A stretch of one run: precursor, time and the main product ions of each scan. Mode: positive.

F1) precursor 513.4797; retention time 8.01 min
m/z 494.4893 (10), 511.4528 (100).

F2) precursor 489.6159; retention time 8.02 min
m/z 133.1218 (44), 221.2322 (7), 239.2158 (100), 297.1823 (5), 341.2901 (12), 385.4227 (13), 403.4777 (4), 447.5398 (8), 457.4636 (8).

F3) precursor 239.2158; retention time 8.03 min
m/z 133.1401 (100), 151.1995 (6), 177.0889 (29), 195.2368 (10), 221.1092 (7).

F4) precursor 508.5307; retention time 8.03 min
m/z 489.5789 (19), 491.4563 (100), 492.4536 (25).

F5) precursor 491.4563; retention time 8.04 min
m/z 151.1765 (4), 177.2257 (21), 221.2655 (8), 239.1828 (100), 240.2379 (10), 297.3521 (7), 341.2915 (19), 385.2354 (18), 403.4069 (5), 447.3790 (9).

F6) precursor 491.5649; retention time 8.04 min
m/z 133.0724 (45), 177.2076 (17), 221.1341 (7), 239.2097 (100), 240.2229 (9), 297.3219 (6), 341.2943 (18), 385.3331 (15), 447.4184 (8).

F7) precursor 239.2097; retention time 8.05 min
m/z 89.0400 (26), 133.0825 (100), 134.1442 (6), 177.1806 (19), 221.1706 (5).

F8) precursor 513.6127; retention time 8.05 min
m/z 494.4853 (5), 511.5375 (100).

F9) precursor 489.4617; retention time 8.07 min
m/z 133.1549 (34), 177.2239 (12), 221.1912 (5), 239.2207 (100), 339.2342 (10), 383.3064 (8), 445.4355 (4), 457.4110 (6).

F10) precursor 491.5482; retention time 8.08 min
m/z 133.1586 (46), 177.1899 (18), 221.2075 (9), 239.1075 (100), 240.2085 (10), 341.3222 (19), 342.3335 (4), 385.2112 (17).

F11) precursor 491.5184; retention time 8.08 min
m/z 133.0926 (45), 151.1085 (5), 177.0687 (16), 221.0964 (7), 239.2073 (100), 240.2942 (9), 341.3802 (16), 385.4409 (13), 447.4715 (7), 457.4181 (7).

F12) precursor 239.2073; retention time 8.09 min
m/z 133.1715 (100), 177.1735 (37), 195.1430 (6).

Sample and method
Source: Natrarchaeobius haloalkaliphilus
Mass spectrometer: LTQ XL
Material: archaeal biomass lipid extract
Setting: hypersaline lake isolate
Dataset: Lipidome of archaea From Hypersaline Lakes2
